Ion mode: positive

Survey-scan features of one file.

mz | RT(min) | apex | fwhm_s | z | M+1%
730.278 | 10.32 | 4.5e1 | 4 | 1 | 59
677.367 | 10.33 | 1.3e1 | 11 | - | -
367.148 | 10.33 | 2.9e1 | 3 | - | -
169.975 | 10.35 | 1.3e1 | 3 | - | -
141.957 | 10.36 | 6.8e1 | 3 | 1 | 10
497.312 | 10.36 | 2.8e1 | 4 | - | -
382.264 | 10.36 | 2.1e1 | 5 | - | -
113.015 | 10.36 | 1.1e1 | 8 | - | -
390.320 | 10.37 | 4.3e1 | 9 | - | -
390.313 | 10.38 | 3.0e1 | 4 | - | -
113.963 | 10.38 | 7.1e1 | 23 | - | -
130.966 | 10.38 | 4.2e1 | 12 | 1 | 10
730.286 | 10.38 | 3.8e1 | 2 | - | -
112.957 | 10.38 | 1.9e1 | 6 | - | -
186.959 | 10.40 | 6.1e1 | 21 | - | -
110.017 | 10.40 | 3.9e1 | 57 | - | -
354.268 | 10.40 | 1.8e1 | 4 | - | -
381.256 | 10.41 | 6.2e1 | 6 | - | -
153.979 | 10.41 | 1.1e1 | 6 | - | -
476.277 | 10.43 | 4.6e1 | 3 | - | -
184.985 | 10.44 | 2.7e1 | 11 | - | -
117.958 | 10.44 | 1.7e1 | 7 | - | -
126.957 | 10.44 | 1.2e1 | 3 | - | -
139.986 | 10.47 | 3.5e1 | 10 | - | -
111.518 | 10.47 | 2.5e1 | 12 | - | -
169.976 | 10.47 | 1.3e1 | 5 | - | -
141.956 | 10.48 | 5.9e1 | 3 | - | -
181.118 | 10.48 | 2.1e1 | 4 | - | -
143.961 | 10.49 | 2.8e1 | 5 | - | -
186.961 | 10.49 | 5.0e1 | 3 | - | -
139.989 | 10.49 | 3.4e1 | 5 | - | -
128.952 | 10.51 | 5.3e1 | 25 | - | -
115.965 | 10.51 | 2.8e1 | 21 | - | -
112.515 | 10.51 | 1.5e1 | 8 | - | -
241.887 | 10.53 | 2.9e1 | 8 | - | -
140.994 | 10.53 | 1.8e1 | 8 | - | -
186.957 | 10.55 | 5.6e1 | 8 | - | -
519.328 | 10.55 | 5.5e1 | 3 | - | -
182.959 | 10.55 | 1.3e1 | 6 | - | -
111.984 | 10.55 | 2.1e1 | 12 | - | -
359.229 | 10.55 | 1.1e1 | 6 | - | -
165.986 | 10.56 | 1.6e1 | 4 | - | -
243.882 | 10.56 | 1.2e1 | 5 | - | -
497.304 | 10.58 | 4.8e1 | 7 | - | -
705.328 | 10.58 | 3.7e1 | 5 | 1 | 68
702.354 | 10.59 | 2.1e1 | 5 | - | -
516.316 | 10.59 | 1.4e1 | 5 | - | -
335.260 | 10.60 | 6.1e1 | 4 | - | -
368.142 | 10.60 | 3.0e1 | 8 | - | -
704.830 | 10.60 | 2.6e1 | 4 | - | -
569.237 | 10.60 | 2.0e1 | 6 | 1 | 50
369.134 | 10.60 | 1.6e1 | 4 | - | -
571.246 | 10.60 | 1.5e1 | 5 | - | -
293.208 | 10.60 | 1.3e1 | 4 | - | -
705.838 | 10.60 | 2.6e1 | 3 | 2 | 96
112.959 | 10.61 | 1.7e1 | 4 | - | -
117.939 | 10.61 | 1.1e1 | 5 | - | -
515.317 | 10.62 | 3.2e1 | 8 | - | -
732.282 | 10.63 | 3.3e1 | 4 | - | -
568.246 | 10.63 | 1.2e1 | 5 | - | -
130.964 | 10.64 | 4.1e1 | 14 | - | -
111.519 | 10.64 | 2.4e1 | 13 | - | -
677.375 | 10.64 | 2.0e1 | 7 | - | -
696.406 | 10.65 | 2.1e1 | 5 | - | -
113.013 | 10.65 | 1.3e1 | 10 | - | -
752.263 | 10.65 | 1.1e1 | 4 | - | -
701.357 | 10.66 | 4.6e1 | 3 | - | -
241.885 | 10.67 | 2.9e1 | 4 | - | -
468.295 | 10.67 | 2.1e1 | 6 | - | -
571.238 | 10.67 | 1.4e1 | 2 | - | -
100.011 | 10.67 | 1.3e1 | 16 | - | -
156.985 | 10.67 | 1.3e1 | 4 | - | -
157.079 | 10.68 | 1.2e1 | 5 | - | -
159.967 | 10.70 | 1.2e1 | 6 | - | -
184.979 | 10.71 | 2.5e1 | 8 | - | -
113.963 | 10.71 | 6.1e1 | 113 | - | -
492.271 | 10.71 | 3.7e1 | 8 | - | -
165.994 | 10.72 | 1.1e1 | 3 | - | -
139.986 | 10.73 | 5.0e1 | 19 | - | -
154.986 | 10.73 | 2.5e1 | 5 | - | -
617.242 | 10.74 | 2.6e1 | 5 | - | -
303.886 | 10.74 | 1.1e1 | 7 | - | -
157.085 | 10.77 | 1.6e1 | 7 | - | -
165.985 | 10.78 | 1.5e1 | 5 | - | -
140.993 | 10.79 | 1.8e1 | 7 | - | -
114.966 | 10.79 | 1.4e1 | 15 | - | -
111.981 | 10.80 | 1.7e1 | 7 | - | -
186.958 | 10.82 | 5.4e1 | 4 | - | -
184.981 | 10.82 | 2.8e1 | 10 | - | -
169.977 | 10.82 | 2.0e1 | 4 | - | -
157.996 | 10.82 | 1.2e1 | 5 | - | -
182.981 | 10.82 | 1.7e1 | 4 | - | -
144.981 | 10.83 | 1.5e1 | 3 | - | -
145.929 | 10.84 | 1.6e1 | 4 | - | -
110.017 | 10.86 | 4.2e1 | 25 | - | -
186.954 | 10.87 | 4.8e1 | 4 | - | -
141.960 | 10.87 | 6.3e1 | 27 | - | -
112.519 | 10.87 | 1.6e1 | 5 | - | -
159.962 | 10.89 | 1.4e1 | 5 | - | -
111.519 | 10.90 | 3.4e1 | 38 | - | -
112.957 | 10.91 | 1.9e1 | 7 | - | -
112.515 | 10.91 | 1.8e1 | 10 | - | -
115.965 | 10.92 | 2.9e1 | 11 | - | -
140.996 | 10.92 | 2.3e1 | 4 | - | -
157.081 | 10.93 | 1.3e1 | 5 | - | -
113.015 | 10.95 | 1.7e1 | 8 | - | -
171.992 | 10.96 | 1.1e1 | 2 | - | -
139.984 | 10.98 | 4.4e1 | 9 | - | -
186.960 | 10.99 | 6.0e1 | 9 | - | -
100.013 | 10.99 | 1.5e1 | 4 | - | -
143.961 | 11.00 | 3.1e1 | 17 | - | -
130.965 | 11.02 | 4.1e1 | 18 | - | -
145.927 | 11.02 | 1.2e1 | 6 | - | -
141.962 | 11.04 | 6.2e1 | 3 | - | -
165.980 | 11.04 | 1.2e1 | 6 | - | -
128.951 | 11.04 | 5.0e1 | 33 | - | -
139.988 | 11.04 | 4.6e1 | 18 | - | -
157.998 | 11.04 | 1.6e1 | 9 | - | -
101.066 | 11.04 | 1.3e1 | 4 | - | -
143.958 | 11.06 | 3.0e1 | 8 | - | -
153.980 | 11.08 | 1.4e1 | 3 | - | -
186.958 | 11.09 | 4.3e1 | 4 | - | -
169.975 | 11.09 | 1.5e1 | 5 | - | -
241.888 | 11.09 | 3.8e1 | 3 | - | -
186.955 | 11.11 | 5.7e1 | 12 | - | -
157.082 | 11.11 | 1.5e1 | 6 | - | -
100.507 | 11.12 | 4.3e1 | 80 | - | -
527.229 | 11.12 | 2.6e1 | 3 | - | -
145.926 | 11.12 | 1.2e1 | 4 | - | -
159.963 | 11.13 | 1.4e1 | 9 | - | -
334.247 | 11.14 | 1.6e1 | 4 | - | -
111.984 | 11.15 | 2.3e1 | 11 | - | -
303.877 | 11.15 | 1.1e1 | 5 | - | -
140.994 | 11.16 | 3.4e1 | 8 | - | -
184.986 | 11.17 | 2.9e1 | 17 | - | -
291.190 | 11.20 | 3.8e1 | 7 | - | -
112.515 | 11.21 | 2.3e1 | 6 | - | -
138.981 | 11.21 | 1.5e1 | 4 | - | -
115.964 | 11.23 | 2.8e1 | 28 | - | -
258.892 | 11.23 | 1.6e1 | 4 | - | -
140.956 | 11.23 | 1.5e1 | 6 | - | -
140.994 | 11.24 | 1.7e1 | 5 | - | -
112.520 | 11.25 | 1.6e1 | 8 | - | -
114.968 | 11.25 | 1.3e1 | 5 | - | -
1014.792 | 11.26 | 2.5e1 | 3 | - | -
157.084 | 11.26 | 2.0e1 | 6 | - | -
635.198 | 11.26 | 1.6e1 | 4 | - | -
159.967 | 11.26 | 1.4e1 | 5 | - | -
141.959 | 11.26 | 5.6e1 | 5 | - | -
580.288 | 11.26 | 1.7e1 | 9 | - | -
100.009 | 11.26 | 1.5e1 | 5 | - | -
633.195 | 11.26 | 1.3e1 | 7 | - | -
1358.411 | 11.26 | 1.2e1 | 5 | - | -
1015.296 | 11.26 | 1.2e1 | 6 | - | -
579.276 | 11.27 | 5.2e1 | 8 | - | -
111.517 | 11.27 | 3.5e1 | 7 | - | -
1014.525 | 11.27 | 2.3e1 | 8 | - | -
111.979 | 11.27 | 1.7e1 | 6 | - | -
243.879 | 11.27 | 1.3e1 | 7 | - | -
171.992 | 11.27 | 1.1e1 | 7 | - | -
139.990 | 11.28 | 3.9e1 | 5 | - | -
1352.386 | 11.28 | 1.8e1 | 8 | 1 | 106
452.235 | 11.28 | 1.7e1 | 3 | - | -
139.983 | 11.30 | 3.4e1 | 4 | - | -
522.348 | 11.30 | 2.7e1 | 4 | - | -
113.014 | 11.30 | 1.6e1 | 6 | - | -
142.991 | 11.30 | 1.5e1 | 6 | - | -
1353.051 | 11.31 | 1.4e1 | 4 | - | -
635.188 | 11.31 | 1.8e1 | 4 | - | -
117.961 | 11.33 | 1.5e1 | 3 | - | -
186.962 | 11.34 | 5.3e1 | 13 | - | -
261.220 | 11.34 | 2.1e1 | 6 | - | -
635.210 | 11.34 | 1.7e1 | 5 | - | -
1357.722 | 11.34 | 1.2e1 | 4 | - | -
158.002 | 11.34 | 1.1e1 | 4 | - | -
184.985 | 11.36 | 3.0e1 | 4 | - | -
171.993 | 11.37 | 1.4e1 | 5 | - | -
241.884 | 11.37 | 3.1e1 | 20 | - | -
497.304 | 11.37 | 2.1e1 | 3 | - | -
130.964 | 11.38 | 2.6e1 | 8 | - | -
482.324 | 11.38 | 1.9e1 | 3 | - | -
537.300 | 11.39 | 5.9e1 | 8 | - | -
522.283 | 11.39 | 3.8e1 | 6 | - | -
143.959 | 11.39 | 3.7e1 | 28 | - | -
128.953 | 11.42 | 4.6e1 | 7 | - | -
229.054 | 11.42 | 1.5e1 | 4 | - | -
138.978 | 11.42 | 1.1e1 | 4 | - | -
156.969 | 11.44 | 1.5e1 | 6 | - | -
558.163 | 11.45 | 3.9e1 | 7 | - | -
169.975 | 11.45 | 1.3e1 | 3 | - | -
141.960 | 11.46 | 5.1e1 | 4 | - | -
470.232 | 11.46 | 3.7e1 | 4 | - | -
143.955 | 11.47 | 3.3e1 | 5 | - | -
559.157 | 11.48 | 2.4e1 | 7 | - | -
559.175 | 11.49 | 2.4e1 | 7 | - | -
113.014 | 11.49 | 1.4e1 | 8 | - | -
460.285 | 11.50 | 2.2e1 | 6 | - | -
101.069 | 11.50 | 1.6e1 | 5 | - | -
165.989 | 11.50 | 1.3e1 | 6 | - | -
112.960 | 11.51 | 2.1e1 | 3 | - | -
452.243 | 11.53 | 3.6e1 | 3 | - | -
186.958 | 11.53 | 4.3e1 | 6 | - | -
128.951 | 11.53 | 3.5e1 | 3 | - | -
619.254 | 11.53 | 2.9e1 | 4 | - | -
633.200 | 11.54 | 3.6e1 | 6 | - | -
412.205 | 11.54 | 3.1e1 | 6 | 1 | 26
112.515 | 11.54 | 2.5e1 | 11 | - | -
287.625 | 11.55 | 2.4e1 | 4 | - | -
240.101 | 11.55 | 1.7e1 | 6 | - | -
154.962 | 11.56 | 1.8e1 | 11 | - | -
101.072 | 11.57 | 1.1e1 | 4 | - | -
637.206 | 11.59 | 1.7e1 | 4 | - | -
357.257 | 11.59 | 1.2e1 | 4 | - | -
562.254 | 11.59 | 1.1e1 | 5 | - | -
261.221 | 11.59 | 6.8e1 | 3 | - | -
617.241 | 11.59 | 1.6e1 | 5 | - | -
515.312 | 11.60 | 2.4e1 | 5 | - | -
158.000 | 11.60 | 1.2e1 | 7 | - | -
406.181 | 11.61 | 2.0e1 | 6 | - | -
532.347 | 11.62 | 6.7e1 | 4 | - | -
568.224 | 11.62 | 4.6e1 | 6 | - | -
569.243 | 11.62 | 3.7e1 | 3 | - | -
311.015 | 11.62 | 2.0e1 | 5 | - | -
111.983 | 11.62 | 1.6e1 | 6 | - | -
243.210 | 11.63 | 1.5e1 | 3 | - | -
113.015 | 11.64 | 1.8e1 | 9 | - | -
157.083 | 11.64 | 1.6e1 | 5 | - | -
186.959 | 11.64 | 4.3e1 | 6 | - | -
115.964 | 11.64 | 2.8e1 | 7 | - | -
223.989 | 11.65 | 1.3e1 | 7 | - | -
112.521 | 11.65 | 1.3e1 | 4 | - | -
101.070 | 11.66 | 1.1e1 | 6 | - | -
139.987 | 11.69 | 4.5e1 | 18 | - | -
141.965 | 11.70 | 6.7e1 | 6 | - | -
128.950 | 11.70 | 3.7e1 | 23 | - | -
142.966 | 11.74 | 1.3e1 | 4 | - | -
520.343 | 11.75 | 1.4e1 | 2 | - | -
258.884 | 11.75 | 1.2e1 | 6 | - | -
112.955 | 11.76 | 1.8e1 | 13 | - | -
115.966 | 11.78 | 2.8e1 | 5 | - | -
114.968 | 11.78 | 1.1e1 | 4 | - | -
243.883 | 11.79 | 2.1e1 | 3 | - | -
100.011 | 11.79 | 1.5e1 | 10 | - | -
1117.283 | 11.80 | 1.1e1 | 4 | - | -
143.959 | 11.80 | 4.2e1 | 7 | - | -
523.273 | 11.80 | 2.2e1 | 4 | - | -
113.014 | 11.80 | 2.1e1 | 9 | - | -
1102.796 | 11.80 | 1.8e1 | 4 | - | -
117.957 | 11.80 | 1.6e1 | 4 | - | -
182.967 | 11.81 | 2.9e1 | 5 | - | -
130.963 | 11.81 | 1.9e1 | 8 | - | -
112.516 | 11.83 | 2.0e1 | 17 | - | -
140.995 | 11.85 | 2.1e1 | 6 | - | -
158.963 | 11.86 | 7.1e1 | 3 | - | -
141.959 | 11.86 | 6.2e1 | 19 | - | -
258.889 | 11.86 | 1.3e1 | 7 | - | -
489.257 | 11.86 | 5.4e1 | 4 | - | -
184.987 | 11.86 | 4.0e1 | 10 | - | -
507.270 | 11.86 | 3.6e1 | 7 | - | -
471.242 | 11.86 | 3.1e1 | 7 | - | -
1103.027 | 11.86 | 1.5e1 | 3 | - | -
139.989 | 11.87 | 4.3e1 | 10 | - | -
142.987 | 11.87 | 1.8e1 | 11 | - | -
158.000 | 11.88 | 1.4e1 | 2 | - | -
284.913 | 11.88 | 1.1e1 | 4 | - | -
115.963 | 11.89 | 3.0e1 | 11 | - | -
490.266 | 11.89 | 1.9e1 | 4 | - | -
186.961 | 11.90 | 5.4e1 | 6 | - | -
489.252 | 11.91 | 6.8e1 | 3 | - | -
529.250 | 11.91 | 3.6e1 | 8 | - | -
223.985 | 11.91 | 1.7e1 | 10 | - | -
112.960 | 11.92 | 1.5e1 | 6 | - | -
101.068 | 11.92 | 1.3e1 | 5 | - | -
241.887 | 11.94 | 2.9e1 | 6 | - | -
100.011 | 11.94 | 1.8e1 | 4 | - | -
143.955 | 11.96 | 3.7e1 | 5 | - | -
128.949 | 11.97 | 2.6e1 | 3 | - | -
182.988 | 11.97 | 1.4e1 | 4 | - | -
157.084 | 11.97 | 1.8e1 | 9 | - | -
572.437 | 11.98 | 3.3e1 | 5 | - | -
156.981 | 11.98 | 1.6e1 | 4 | - | -
572.427 | 11.99 | 2.9e1 | 5 | - | -
182.964 | 12.00 | 3.5e1 | 3 | - | -
223.990 | 12.00 | 2.1e1 | 4 | - | -
533.361 | 12.01 | 4.6e1 | 5 | - | -
528.408 | 12.02 | 6.1e1 | 6 | - | -
111.518 | 12.02 | 3.7e1 | 38 | - | -
140.951 | 12.02 | 1.6e1 | 4 | - | -
142.987 | 12.02 | 1.2e1 | 4 | - | -
112.518 | 12.02 | 2.6e1 | 6 | - | -
291.249 | 12.03 | 6.1e1 | 6 | - | -
314.239 | 12.03 | 3.8e1 | 6 | - | -
140.992 | 12.03 | 3.0e1 | 10 | - | -
542.422 | 12.03 | 1.6e1 | 3 | - | -
677.365 | 12.03 | 1.2e1 | 6 | - | -
159.966 | 12.04 | 1.7e1 | 8 | - | -
423.327 | 12.05 | 6.5e1 | 6 | - | -
322.291 | 12.05 | 2.3e1 | 6 | - | -
243.877 | 12.05 | 1.7e1 | 7 | - | -
101.501 | 12.05 | 1.2e1 | 11 | - | -
424.355 | 12.06 | 3.1e1 | 5 | - | -
115.966 | 12.06 | 2.8e1 | 8 | - | -
503.339 | 12.06 | 1.9e1 | 8 | - | -
403.296 | 12.06 | 1.6e1 | 3 | - | -
154.983 | 12.07 | 2.5e1 | 4 | - | -
410.346 | 12.08 | 5.5e1 | 6 | - | -
128.949 | 12.08 | 3.3e1 | 10 | - | -
165.986 | 12.08 | 2.4e1 | 5 | - | -
366.323 | 12.08 | 6.9e1 | 4 | - | -
454.358 | 12.08 | 4.4e1 | 5 | - | -
459.326 | 12.08 | 4.1e1 | 8 | - | -
101.072 | 12.08 | 1.5e1 | 11 | - | -
142.995 | 12.08 | 1.1e1 | 4 | - | -
499.392 | 12.08 | 1.1e1 | 5 | - | -
243.889 | 12.09 | 1.9e1 | 4 | - | -
117.957 | 12.09 | 1.3e1 | 7 | - | -
380.316 | 12.10 | 4.5e1 | 8 | - | -
130.964 | 12.10 | 1.9e1 | 9 | - | -
139.986 | 12.12 | 6.4e1 | 2 | - | -
415.303 | 12.12 | 5.6e1 | 4 | 1 | 33
366.327 | 12.12 | 4.0e1 | 3 | - | -
415.298 | 12.13 | 6.0e1 | 13 | - | -
597.288 | 12.13 | 2.5e1 | 8 | - | -
111.980 | 12.13 | 1.6e1 | 3 | - | -
579.287 | 12.14 | 7.0e1 | 8 | - | -
619.280 | 12.14 | 1.7e1 | 6 | - | -
157.998 | 12.15 | 1.6e1 | 5 | - | -
371.275 | 12.16 | 6.5e1 | 8 | - | -
137.960 | 12.16 | 1.3e1 | 7 | - | -
277.184 | 12.17 | 4.7e1 | 6 | - | -
165.986 | 12.17 | 2.1e1 | 18 | - | -
139.989 | 12.18 | 6.4e1 | 9 | - | -
372.269 | 12.18 | 1.6e1 | 7 | - | -
112.955 | 12.18 | 1.4e1 | 5 | - | -
101.069 | 12.18 | 1.3e1 | 6 | - | -
393.318 | 12.19 | 1.8e1 | 3 | - | -
598.277 | 12.19 | 1.5e1 | 3 | - | -
349.297 | 12.21 | 2.2e1 | 2 | - | -
117.959 | 12.21 | 1.4e1 | 8 | - | -
100.007 | 12.21 | 1.1e1 | 5 | - | -
182.965 | 12.22 | 3.8e1 | 4 | - | -
128.952 | 12.22 | 3.8e1 | 8 | - | -
493.313 | 12.23 | 2.2e1 | 6 | - | -
154.961 | 12.23 | 1.3e1 | 4 | - | -
186.965 | 12.24 | 4.8e1 | 7 | - | -
145.955 | 12.24 | 2.3e1 | 12 | - | -
138.975 | 12.24 | 1.4e1 | 7 | - | -
405.261 | 12.24 | 2.0e1 | 4 | - | -
117.964 | 12.24 | 1.7e1 | 9 | - | -
149.952 | 12.24 | 1.4e1 | 4 | - | -
523.351 | 12.26 | 1.8e1 | 3 | - | -
139.984 | 12.28 | 4.9e1 | 6 | - | -
143.959 | 12.28 | 4.6e1 | 5 | - | -
241.882 | 12.28 | 3.1e1 | 11 | - | -
130.966 | 12.28 | 2.0e1 | 6 | - | -
137.959 | 12.28 | 1.2e1 | 8 | - | -
111.517 | 12.30 | 4.0e1 | 17 | - | -
169.979 | 12.30 | 1.3e1 | 4 | - | -
128.952 | 12.31 | 3.0e1 | 5 | - | -
243.880 | 12.31 | 1.9e1 | 3 | - | -
283.223 | 12.31 | 1.9e1 | 5 | - | -
111.980 | 12.31 | 1.3e1 | 3 | - | -
140.951 | 12.34 | 2.4e1 | 9 | - | -
100.011 | 12.34 | 1.8e1 | 7 | - | -
112.961 | 12.34 | 1.2e1 | 9 | - | -
184.983 | 12.36 | 6.0e1 | 11 | - | -
143.957 | 12.37 | 4.8e1 | 7 | - | -
113.013 | 12.37 | 3.2e1 | 31 | - | -
101.071 | 12.37 | 1.5e1 | 14 | - | -
112.516 | 12.39 | 2.4e1 | 22 | - | -
243.886 | 12.45 | 2.2e1 | 6 | - | -
157.082 | 12.45 | 1.4e1 | 9 | - | -
111.519 | 12.46 | 4.3e1 | 11 | - | -
138.975 | 12.46 | 1.4e1 | 8 | - | -
144.983 | 12.46 | 1.2e1 | 4 | - | -
223.984 | 12.47 | 2.5e1 | 4 | - | -
480.302 | 12.48 | 2.6e1 | 6 | - | -
112.514 | 12.48 | 2.6e1 | 6 | - | -
137.967 | 12.48 | 1.6e1 | 9 | - | -
282.902 | 12.49 | 1.3e1 | 5 | - | -
301.139 | 12.50 | 1.6e1 | 3 | - | -
149.019 | 12.52 | 1.3e1 | 4 | - | -
241.884 | 12.52 | 3.6e1 | 10 | - | -
128.951 | 12.52 | 2.7e1 | 16 | - | -
101.070 | 12.53 | 2.0e1 | 4 | - | -
544.326 | 12.53 | 1.1e1 | 4 | - | -
113.963 | 12.54 | 4.6e1 | 19 | - | -
140.955 | 12.54 | 2.5e1 | 7 | - | -
561.387 | 12.55 | 1.8e1 | 3 | - | -
517.362 | 12.57 | 2.1e1 | 4 | - | -
512.418 | 12.57 | 2.0e1 | 8 | - | -
100.011 | 12.57 | 1.8e1 | 5 | - | -
117.963 | 12.57 | 1.4e1 | 6 | - | -
158.962 | 12.58 | 6.0e1 | 41 | - | -
140.993 | 12.58 | 3.5e1 | 21 | - | -
101.067 | 12.58 | 1.7e1 | 4 | - | -
149.020 | 12.59 | 3.7e1 | 6 | - | -
143.958 | 12.60 | 4.8e1 | 17 | - | -
301.137 | 12.61 | 5.6e1 | 5 | - | -
141.957 | 12.61 | 4.9e1 | 6 | - | -
